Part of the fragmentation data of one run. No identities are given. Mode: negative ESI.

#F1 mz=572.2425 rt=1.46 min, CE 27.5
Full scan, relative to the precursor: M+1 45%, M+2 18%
>30% at m/z 91.976, 514.284.
5-30% at m/z 323.027, 572.242.
<5% at m/z 55.978, 62.921, 141.889, 388.820.

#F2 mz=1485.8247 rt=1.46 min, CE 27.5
>30% at m/z 141.381, 338.242, 752.490.

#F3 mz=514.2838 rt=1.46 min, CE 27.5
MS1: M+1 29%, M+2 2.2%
>30% at m/z 514.285.
5-30% at m/z 57.145.
<5% at m/z 91.975.

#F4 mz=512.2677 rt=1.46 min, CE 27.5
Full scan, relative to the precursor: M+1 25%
>30% at m/z 512.269.
5-30% at m/z 91.975.
<5% at m/z 50.012, 56.921, 109.880.

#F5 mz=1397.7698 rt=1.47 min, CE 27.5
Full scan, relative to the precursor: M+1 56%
>30% at m/z 154.988, 189.994, 273.099, 557.631, 948.006, 1137.496, 1222.911.

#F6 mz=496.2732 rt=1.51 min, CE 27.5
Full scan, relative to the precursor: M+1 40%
>30% at m/z 271.229, 496.274.
5-30% at m/z 91.976.

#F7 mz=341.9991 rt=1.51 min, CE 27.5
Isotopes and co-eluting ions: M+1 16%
>30% at m/z 91.975, 254.020, 298.011, 342.000.
5-30% at m/z 101.926, 110.128, 114.994, 124.008, 225.989, 243.999, 330.656.

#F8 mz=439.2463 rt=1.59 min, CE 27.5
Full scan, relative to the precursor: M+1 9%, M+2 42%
>30% at m/z 91.975, 122.839, 156.194.

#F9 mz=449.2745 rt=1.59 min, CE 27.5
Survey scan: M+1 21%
>30% at m/z 91.973, 91.978, 97.042, 165.037, 219.743.

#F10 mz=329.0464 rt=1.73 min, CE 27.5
>30% at m/z 283.025, 301.036, 311.020.
5-30% at m/z 96.994, 105.019, 155.016, 175.021, 199.135, 201.113, 211.007, 214.004, 231.012, 241.062, 257.046, 267.031, 285.041, 309.039, 311.224.

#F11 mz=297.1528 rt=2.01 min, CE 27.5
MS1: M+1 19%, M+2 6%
>30% at m/z 297.153.
<5% at m/z 91.978, 132.978, 183.013.

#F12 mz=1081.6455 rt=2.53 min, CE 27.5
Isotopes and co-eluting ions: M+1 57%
>30% at m/z 91.978, 253.217, 303.233, 478.294, 528.312.
5-30% at m/z 91.972, 160.099, 288.684, 531.903, 553.517, 903.201.

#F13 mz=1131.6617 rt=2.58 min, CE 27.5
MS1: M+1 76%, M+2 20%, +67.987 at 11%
>30% at m/z 303.233, 528.310.
5-30% at m/z 224.070, 259.243, 279.233, 552.308.
<5% at m/z 242.080, 327.233, 504.309.

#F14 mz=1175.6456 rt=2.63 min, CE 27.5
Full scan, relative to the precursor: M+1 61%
>30% at m/z 91.973, 112.987.
5-30% at m/z 91.979, 104.862, 247.969, 279.233, 303.232.

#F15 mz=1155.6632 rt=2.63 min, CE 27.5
>30% at m/z 91.977.
5-30% at m/z 108.079, 268.300, 325.386, 327.232, 441.660, 531.174.

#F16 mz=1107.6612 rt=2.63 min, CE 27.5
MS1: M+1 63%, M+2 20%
>30% at m/z 279.233, 303.233, 504.310, 528.310.
5-30% at m/z 224.070, 242.081, 259.243.

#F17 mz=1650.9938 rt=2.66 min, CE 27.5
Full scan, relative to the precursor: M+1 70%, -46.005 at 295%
>30% at m/z 279.232, 303.234, 504.309, 528.308, 529.310, 543.846, 583.395, 611.929, 689.837, 900.266, 1315.057, 1477.644.
5-30% at m/z 121.852, 182.936, 392.725, 461.234.

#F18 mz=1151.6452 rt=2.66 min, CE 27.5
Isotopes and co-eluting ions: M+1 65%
>30% at m/z 112.987.
5-30% at m/z 89.025, 91.974, 279.232, 504.311, 514.180, 578.835, 664.148, 702.767, 945.530.
<5% at m/z 112.854, 304.233, 375.729, 410.057, 417.134.

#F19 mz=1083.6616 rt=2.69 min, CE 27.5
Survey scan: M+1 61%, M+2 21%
>30% at m/z 279.233, 504.310.
5-30% at m/z 224.070.
<5% at m/z 242.080.

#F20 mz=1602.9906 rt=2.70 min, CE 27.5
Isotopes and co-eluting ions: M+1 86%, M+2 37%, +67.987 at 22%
>30% at m/z 279.233, 504.310.
5-30% at m/z 224.070.
<5% at m/z 279.202, 856.884, 926.704, 1074.724, 1274.019.

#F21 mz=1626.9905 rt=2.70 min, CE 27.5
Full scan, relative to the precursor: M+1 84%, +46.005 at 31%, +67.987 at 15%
>30% at m/z 279.233, 303.233, 504.309, 528.309.
5-30% at m/z 139.006, 155.116, 420.392, 473.215, 497.470, 612.567, 692.065, 726.658, 802.342, 815.222, 1042.358, 1370.539.
<5% at m/z 139.569.

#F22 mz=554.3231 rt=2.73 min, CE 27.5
>30% at m/z 279.233, 329.248.
5-30% at m/z 57.033, 59.014, 80.944, 91.974, 168.045, 224.050, 224.070, 242.082, 285.260, 329.284, 390.885, 421.183, 504.312, 506.225.

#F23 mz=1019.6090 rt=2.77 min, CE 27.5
>30% at m/z 91.977, 279.233, 303.233.
5-30% at m/z 165.199, 327.043, 355.750, 457.405, 471.364, 500.279, 536.115, 558.465, 770.494.

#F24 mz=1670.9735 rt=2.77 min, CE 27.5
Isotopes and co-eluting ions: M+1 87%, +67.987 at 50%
>30% at m/z 116.369, 122.151, 131.167, 179.639, 188.466, 263.052, 279.234, 290.294, 404.021, 504.309, 672.643, 905.845, 1029.793, 1063.527, 1135.692, 1411.243.

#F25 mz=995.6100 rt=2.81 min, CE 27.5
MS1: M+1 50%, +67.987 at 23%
>30% at m/z 91.977, 279.233.
5-30% at m/z 96.945, 98.132, 200.836, 289.155, 308.683, 373.877, 476.279.

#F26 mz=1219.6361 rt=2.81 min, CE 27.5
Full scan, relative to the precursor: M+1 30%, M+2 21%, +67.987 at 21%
>30% at m/z 91.972, 91.978, 112.987.
5-30% at m/z 227.002, 318.290, 344.007, 639.865, 870.839.

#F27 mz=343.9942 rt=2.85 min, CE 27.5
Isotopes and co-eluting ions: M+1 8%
>30% at m/z 256.016, 300.005, 343.995.
5-30% at m/z 64.941, 91.976, 103.922, 104.929, 116.022, 158.964, 227.985, 245.995, 254.009, 271.974, 274.027, 325.996.

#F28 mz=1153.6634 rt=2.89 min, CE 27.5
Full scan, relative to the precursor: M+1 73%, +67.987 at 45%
>30% at m/z 91.972, 91.979, 112.987.
5-30% at m/z 87.982, 99.111, 123.861, 195.968, 233.777, 244.847, 301.834, 549.523, 775.798, 1106.988.

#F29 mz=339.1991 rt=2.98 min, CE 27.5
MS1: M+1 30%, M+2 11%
>30% at m/z 339.200.
<5% at m/z 74.016, 91.976, 95.125, 156.814, 183.014, 277.252, 310.004.

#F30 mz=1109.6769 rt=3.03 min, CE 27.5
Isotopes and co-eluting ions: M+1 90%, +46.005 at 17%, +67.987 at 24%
>30% at m/z 91.976, 224.070, 255.233, 329.249, 480.311, 554.327.
5-30% at m/z 121.977, 160.073, 347.953.

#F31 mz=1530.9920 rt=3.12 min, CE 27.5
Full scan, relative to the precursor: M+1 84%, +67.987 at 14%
>30% at m/z 255.233, 480.310.
5-30% at m/z 224.070.

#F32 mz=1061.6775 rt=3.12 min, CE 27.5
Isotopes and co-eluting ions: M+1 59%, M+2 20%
>30% at m/z 255.233, 281.249, 480.310, 506.325.
5-30% at m/z 91.973, 224.069.
<5% at m/z 91.979, 242.081.

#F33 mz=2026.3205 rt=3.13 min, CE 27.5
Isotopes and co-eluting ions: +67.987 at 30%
>30% at m/z 255.233, 480.310.
5-30% at m/z 256.237, 481.314.
<5% at m/z 224.070, 540.330.

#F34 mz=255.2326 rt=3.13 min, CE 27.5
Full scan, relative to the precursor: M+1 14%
>30% at m/z 255.233.
<5% at m/z 91.975.

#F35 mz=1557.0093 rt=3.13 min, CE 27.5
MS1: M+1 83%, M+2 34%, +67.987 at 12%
>30% at m/z 255.233, 281.249, 480.310, 506.327.
<5% at m/z 146.703, 191.906, 224.071, 466.135, 509.583, 809.698.

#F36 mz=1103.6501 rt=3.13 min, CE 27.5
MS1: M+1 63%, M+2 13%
>30% at m/z 112.987.
5-30% at m/z 91.975, 255.234, 480.309.
<5% at m/z 79.895, 119.034, 171.142, 232.914, 304.985.

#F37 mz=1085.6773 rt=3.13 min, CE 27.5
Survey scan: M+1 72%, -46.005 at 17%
>30% at m/z 255.234, 305.249, 480.309, 530.326.
5-30% at m/z 91.972, 91.979, 224.070, 242.081.
<5% at m/z 77.010, 84.053, 142.119, 172.173, 225.051, 305.213, 379.247, 670.214, 977.644, 1070.327.

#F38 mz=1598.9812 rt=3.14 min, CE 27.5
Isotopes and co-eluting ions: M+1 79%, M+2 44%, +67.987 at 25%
>30% at m/z 112.987, 255.233, 480.309.
5-30% at m/z 132.761, 142.016, 201.467, 213.012, 217.166, 243.983, 266.316, 267.785, 283.954, 312.375, 526.567, 634.656, 730.157, 770.997, 843.480.

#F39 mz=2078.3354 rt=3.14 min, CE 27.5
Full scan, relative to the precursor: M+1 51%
>30% at m/z 255.233, 480.308.
5-30% at m/z 163.191, 186.135, 246.870, 276.481, 384.271, 461.709, 481.313, 530.327, 1520.262, 1581.629.

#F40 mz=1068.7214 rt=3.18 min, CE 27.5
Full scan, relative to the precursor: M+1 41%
>30% at m/z 91.975, 255.233, 288.292, 480.311, 513.369.
5-30% at m/z 74.963, 117.964, 205.235, 224.070, 269.045, 349.382, 657.681, 890.099, 906.784, 1000.899.

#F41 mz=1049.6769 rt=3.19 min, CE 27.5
>30% at m/z 91.977, 255.233, 480.313.
5-30% at m/z 99.131, 648.510, 789.840, 887.037, 892.532.

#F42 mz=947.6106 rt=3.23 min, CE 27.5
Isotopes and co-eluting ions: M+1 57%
>30% at m/z 255.233, 452.279.
5-30% at m/z 91.972, 91.978, 196.039.
<5% at m/z 155.862, 161.935, 226.206, 350.938, 636.538, 928.066.

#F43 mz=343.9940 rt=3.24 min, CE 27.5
>30% at m/z 91.974, 256.015, 300.006, 343.997.
5-30% at m/z 97.915, 103.922, 123.090, 155.005, 227.985, 234.150, 245.823, 245.995, 326.679.

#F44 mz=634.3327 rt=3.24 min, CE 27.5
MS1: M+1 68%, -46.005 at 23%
>30% at m/z 91.978, 112.987, 173.864.
5-30% at m/z 68.971, 112.874.

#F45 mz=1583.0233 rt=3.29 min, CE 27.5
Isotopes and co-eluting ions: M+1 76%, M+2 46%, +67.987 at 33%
>30% at m/z 281.249, 480.310, 506.326.
5-30% at m/z 224.070, 255.233, 486.239.
<5% at m/z 144.397, 146.428.

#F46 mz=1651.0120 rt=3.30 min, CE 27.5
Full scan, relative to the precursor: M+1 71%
>30% at m/z 149.396, 182.541, 209.943, 242.903, 281.248, 638.276, 864.416, 878.670, 1280.319, 1328.519.

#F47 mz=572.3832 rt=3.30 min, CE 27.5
>30% at m/z 287.287, 512.362.
5-30% at m/z 224.069.
<5% at m/z 56.932, 91.973, 91.978, 145.960, 313.272, 406.193.

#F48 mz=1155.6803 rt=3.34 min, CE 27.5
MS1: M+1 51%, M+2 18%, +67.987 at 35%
>30% at m/z 112.987.
5-30% at m/z 91.973, 281.249, 506.326.
<5% at m/z 179.046, 300.738.

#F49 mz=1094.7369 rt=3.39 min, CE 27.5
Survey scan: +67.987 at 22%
>30% at m/z 91.977, 281.249, 288.294, 506.322, 513.371.
5-30% at m/z 127.115, 261.288, 367.829, 400.279, 916.512.

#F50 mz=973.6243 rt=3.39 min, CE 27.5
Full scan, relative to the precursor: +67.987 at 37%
>30% at m/z 91.977, 153.092, 281.250, 478.295.

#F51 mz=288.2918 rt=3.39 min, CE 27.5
>30% at m/z 288.292.
5-30% at m/z 67.924, 76.015, 91.973, 91.979.

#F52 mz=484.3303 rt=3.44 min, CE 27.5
>30% at m/z 287.287.
5-30% at m/z 91.973, 97.983, 196.038, 220.219, 435.408, 484.328.
<5% at m/z 51.014, 77.950, 80.042.

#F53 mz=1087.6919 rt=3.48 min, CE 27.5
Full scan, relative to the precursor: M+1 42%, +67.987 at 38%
>30% at m/z 91.974, 281.250, 410.989, 421.176, 506.327, 950.478, 1047.462.
5-30% at m/z 91.978, 127.842, 321.715, 440.986.

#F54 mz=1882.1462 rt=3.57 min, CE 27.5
>30% at m/z 152.774, 162.801, 226.279, 346.119, 420.235, 464.447, 1009.702, 1272.797, 1646.253.

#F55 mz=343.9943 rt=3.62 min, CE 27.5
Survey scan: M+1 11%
>30% at m/z 256.015, 300.005, 343.996.
5-30% at m/z 69.093, 91.977, 103.922, 104.929, 128.825, 158.964, 227.984, 245.995, 249.110, 254.010, 298.701.

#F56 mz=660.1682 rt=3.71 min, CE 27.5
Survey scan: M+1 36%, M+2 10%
>30% at m/z 570.173, 602.163.
5-30% at m/z 91.973, 91.977, 511.162, 525.178, 526.181.
<5% at m/z 68.905, 77.979, 102.851, 105.871, 368.206, 526.110, 654.010.

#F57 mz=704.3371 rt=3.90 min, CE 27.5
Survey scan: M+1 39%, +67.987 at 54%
>30% at m/z 91.976, 112.987, 333.916, 685.120.
5-30% at m/z 54.963, 111.107, 116.028, 199.981, 346.797, 417.019.

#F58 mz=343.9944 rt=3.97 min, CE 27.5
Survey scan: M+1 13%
>30% at m/z 91.972, 91.978, 256.017, 300.004, 343.997.
5-30% at m/z 54.891, 166.920, 196.867.

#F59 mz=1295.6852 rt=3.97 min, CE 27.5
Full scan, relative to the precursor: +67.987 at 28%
>30% at m/z 91.973, 91.979, 112.987.
5-30% at m/z 148.846, 150.880, 231.275, 739.815, 1215.335.

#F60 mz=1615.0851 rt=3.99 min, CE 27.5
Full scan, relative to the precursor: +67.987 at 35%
>30% at m/z 283.264, 508.341.
5-30% at m/z 224.070.

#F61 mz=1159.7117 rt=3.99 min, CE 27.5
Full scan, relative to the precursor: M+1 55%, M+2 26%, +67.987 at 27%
>30% at m/z 112.987.
5-30% at m/z 91.972, 91.978, 283.264, 508.339.
<5% at m/z 179.087, 637.183, 690.476.

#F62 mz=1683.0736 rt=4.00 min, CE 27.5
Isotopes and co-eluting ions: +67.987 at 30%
>30% at m/z 283.265, 508.341.
5-30% at m/z 144.687, 164.292, 167.502, 210.401, 269.321, 287.848, 339.372, 688.283, 732.320, 758.825, 954.128.

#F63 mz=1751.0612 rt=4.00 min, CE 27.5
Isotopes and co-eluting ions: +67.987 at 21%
>30% at m/z 182.891, 262.641, 283.264, 300.926, 304.841, 322.500, 371.762, 448.257, 508.339, 682.651, 846.317.
5-30% at m/z 123.601, 176.410.

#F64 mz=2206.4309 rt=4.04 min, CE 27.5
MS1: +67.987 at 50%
>30% at m/z 283.265, 508.341.
5-30% at m/z 182.850, 509.346, 904.671.
<5% at m/z 175.434.

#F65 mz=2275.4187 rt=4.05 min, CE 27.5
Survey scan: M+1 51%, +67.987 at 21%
>30% at m/z 283.265, 508.342, 2239.394.
5-30% at m/z 203.591, 254.445, 329.608, 370.860.

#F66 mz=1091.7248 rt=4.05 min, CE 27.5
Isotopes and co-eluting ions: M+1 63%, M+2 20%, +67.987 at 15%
>30% at m/z 283.264, 508.341.
5-30% at m/z 91.976, 224.070.
<5% at m/z 242.080.

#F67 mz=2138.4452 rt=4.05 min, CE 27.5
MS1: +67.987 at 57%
>30% at m/z 283.264, 508.341.
5-30% at m/z 284.267, 509.344.
<5% at m/z 224.070, 1367.069.

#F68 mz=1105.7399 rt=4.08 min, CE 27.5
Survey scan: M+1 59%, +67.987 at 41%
>30% at m/z 91.977, 283.264, 508.343.
5-30% at m/z 114.448, 114.537, 135.739, 182.347, 189.619.

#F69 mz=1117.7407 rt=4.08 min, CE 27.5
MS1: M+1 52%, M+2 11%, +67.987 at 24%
>30% at m/z 91.976, 283.265, 309.281, 508.342, 534.355.
5-30% at m/z 80.878, 186.895, 253.834, 330.092, 334.021, 519.126, 837.078.

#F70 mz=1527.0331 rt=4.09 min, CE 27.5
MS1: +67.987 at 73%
>30% at m/z 283.264, 480.309.
5-30% at m/z 105.521, 174.605, 224.543, 277.290, 284.268, 481.313, 612.803, 676.237, 802.432, 914.328, 1141.986.

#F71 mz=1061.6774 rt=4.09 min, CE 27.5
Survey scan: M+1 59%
>30% at m/z 91.977, 283.265, 538.317.
5-30% at m/z 81.948, 148.082, 248.130, 340.703, 506.289, 515.052.

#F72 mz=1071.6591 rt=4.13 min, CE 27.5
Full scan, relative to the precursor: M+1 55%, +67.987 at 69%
>30% at m/z 91.976, 283.265, 480.310.
5-30% at m/z 88.907, 126.067, 140.014, 472.366, 788.052.

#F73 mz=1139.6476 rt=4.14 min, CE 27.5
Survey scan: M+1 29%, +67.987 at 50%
>30% at m/z 91.977, 283.265, 480.313.
5-30% at m/z 91.971, 149.150, 384.050, 391.458, 762.683, 1069.068.

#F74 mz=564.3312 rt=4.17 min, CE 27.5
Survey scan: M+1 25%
>30% at m/z 91.977, 279.233, 309.280.
5-30% at m/z 94.923, 95.035, 99.977, 191.115, 386.966, 506.758.

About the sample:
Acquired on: Thermo Q Exactive Orbitrap
Study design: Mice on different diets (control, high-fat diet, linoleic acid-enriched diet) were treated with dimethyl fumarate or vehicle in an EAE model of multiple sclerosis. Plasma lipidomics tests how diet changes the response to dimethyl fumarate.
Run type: pooled QC
Sample: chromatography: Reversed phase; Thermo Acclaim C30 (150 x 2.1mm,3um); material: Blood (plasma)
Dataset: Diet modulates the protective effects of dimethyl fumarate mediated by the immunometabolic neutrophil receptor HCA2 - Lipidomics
